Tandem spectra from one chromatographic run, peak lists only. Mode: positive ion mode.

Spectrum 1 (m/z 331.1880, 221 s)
strong (>30%): 331.184
medium (5-30%): 203.108 303.329
weak (<5%): 77.887 257.124 313.180

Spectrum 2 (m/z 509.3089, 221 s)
strong (>30%): 509.310
medium (5-30%): 203.053 219.193
weak (<5%): 51.075 115.930 179.922 281.055 303.324

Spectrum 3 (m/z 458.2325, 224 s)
strong (>30%): 239.107
medium (5-30%): 174.128 220.133
weak (<5%): 120.081 224.084 303.307 420.270

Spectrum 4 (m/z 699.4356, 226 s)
strong (>30%): 369.195 387.205
medium (5-30%): 255.091 259.121 269.106 303.331 333.175 351.186 410.217
weak (<5%): 241.112

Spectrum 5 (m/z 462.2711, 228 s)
strong (>30%): 136.062
medium (5-30%): 193.123 219.072 303.318 462.271
weak (<5%): 70.065 326.060

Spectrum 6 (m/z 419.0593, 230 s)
strong (>30%): 57.071 148.022 165.024 298.981 419.059
medium (5-30%): 164.017 172.022 190.032 217.922 286.980

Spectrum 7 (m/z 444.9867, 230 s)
strong (>30%): 98.976 116.986 134.997
medium (5-30%): 56.965 74.931 153.008 205.028 218.071 251.021 307.023

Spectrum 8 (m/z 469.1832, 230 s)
strong (>30%): 133.065 469.182
medium (5-30%): 150.023 176.943 196.016 219.064 241.006 319.116 426.956
weak (<5%): 239.021

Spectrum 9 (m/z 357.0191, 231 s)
strong (>30%): 101.857 209.201 218.191 218.217 243.004 243.185 255.943 311.255 344.075 357.020

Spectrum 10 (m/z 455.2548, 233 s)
strong (>30%): 455.254
medium (5-30%): 118.006 212.099 219.055 219.080 229.766 251.930 301.017 325.191 384.947

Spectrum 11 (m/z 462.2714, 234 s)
strong (>30%): 136.062
medium (5-30%): 193.122 219.072 462.272
weak (<5%): 71.086 99.081

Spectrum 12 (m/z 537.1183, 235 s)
strong (>30%): 267.065
medium (5-30%): 219.075 271.059
weak (<5%): 64.924 78.039 135.820

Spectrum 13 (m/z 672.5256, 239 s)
strong (>30%): 74.097
medium (5-30%): 57.071 59.050 218.813
weak (<5%): 117.091 140.004 284.981 303.325 314.015 647.600

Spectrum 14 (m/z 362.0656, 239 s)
strong (>30%): 362.066
medium (5-30%): 244.024 318.075
weak (<5%): 136.062 199.077 200.033 255.727 303.330 306.077 334.075

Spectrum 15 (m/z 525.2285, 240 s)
strong (>30%): 525.228
medium (5-30%): 242.153 256.170 285.206 303.310 303.343 419.164 453.134 481.166 495.181

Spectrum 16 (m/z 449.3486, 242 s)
strong (>30%): 74.097 376.259
medium (5-30%): 57.071 302.186
weak (<5%): 209.129 292.202 293.186 449.349

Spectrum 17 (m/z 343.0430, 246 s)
strong (>30%): 163.021 271.970 343.043
medium (5-30%): 72.082 162.037 231.096 264.060 282.031 286.981 310.064

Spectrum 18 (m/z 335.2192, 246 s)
strong (>30%): 335.219
medium (5-30%): 219.058
weak (<5%): 152.030 159.003 219.082 221.210 235.223 295.695

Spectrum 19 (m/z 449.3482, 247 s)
strong (>30%): 74.097 376.259
medium (5-30%): 57.071 302.186
weak (<5%): 209.129 292.202 293.186 449.348

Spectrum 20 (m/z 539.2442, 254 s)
strong (>30%): 539.245
medium (5-30%): 57.071 242.154 256.169 285.209 303.319 419.167 467.151 495.182 509.197

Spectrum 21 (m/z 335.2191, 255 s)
strong (>30%): 335.220
medium (5-30%): 235.225 303.319
weak (<5%): 89.105 159.946 187.087 258.244

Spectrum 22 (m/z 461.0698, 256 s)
strong (>30%): 162.037 178.032 312.996 461.070
medium (5-30%): 186.037 204.048 216.898 234.013 273.069 300.997

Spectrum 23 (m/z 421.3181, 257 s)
strong (>30%): 376.259
medium (5-30%): 57.071 292.202 302.186 303.333
weak (<5%): 65.076 109.929 234.221 293.185 396.786

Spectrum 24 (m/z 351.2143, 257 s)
strong (>30%): 351.217
medium (5-30%): 219.061 237.234 281.142 333.174
weak (<5%): 178.937 259.087

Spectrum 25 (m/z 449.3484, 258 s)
strong (>30%): 74.097 376.259
medium (5-30%): 57.071 302.186
weak (<5%): 209.129 292.202 293.186 449.349

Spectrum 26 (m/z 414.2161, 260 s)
strong (>30%): 414.214
medium (5-30%): 219.053 219.078 297.076 303.336
weak (<5%): 165.791

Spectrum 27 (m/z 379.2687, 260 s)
strong (>30%): 379.268
medium (5-30%): 57.071 58.074 219.067 296.194 303.323 304.192 305.195
weak (<5%): 294.211 303.187

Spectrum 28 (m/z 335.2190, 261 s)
strong (>30%): 335.219
medium (5-30%): 105.034 145.037 219.058 234.023 303.328

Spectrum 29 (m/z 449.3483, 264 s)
strong (>30%): 74.097 376.259
medium (5-30%): 57.071 302.186
weak (<5%): 209.129 292.202 293.186

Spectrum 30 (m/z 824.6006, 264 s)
strong (>30%): 74.097 376.260
medium (5-30%): 107.958 111.987 303.338 449.350

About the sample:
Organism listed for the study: Staphylococcus
Acquired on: Q Exactive HF
Preparation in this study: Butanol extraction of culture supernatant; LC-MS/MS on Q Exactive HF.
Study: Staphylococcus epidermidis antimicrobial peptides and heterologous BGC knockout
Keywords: Antimicrobial Peptides, Non-targeted Metabolomics
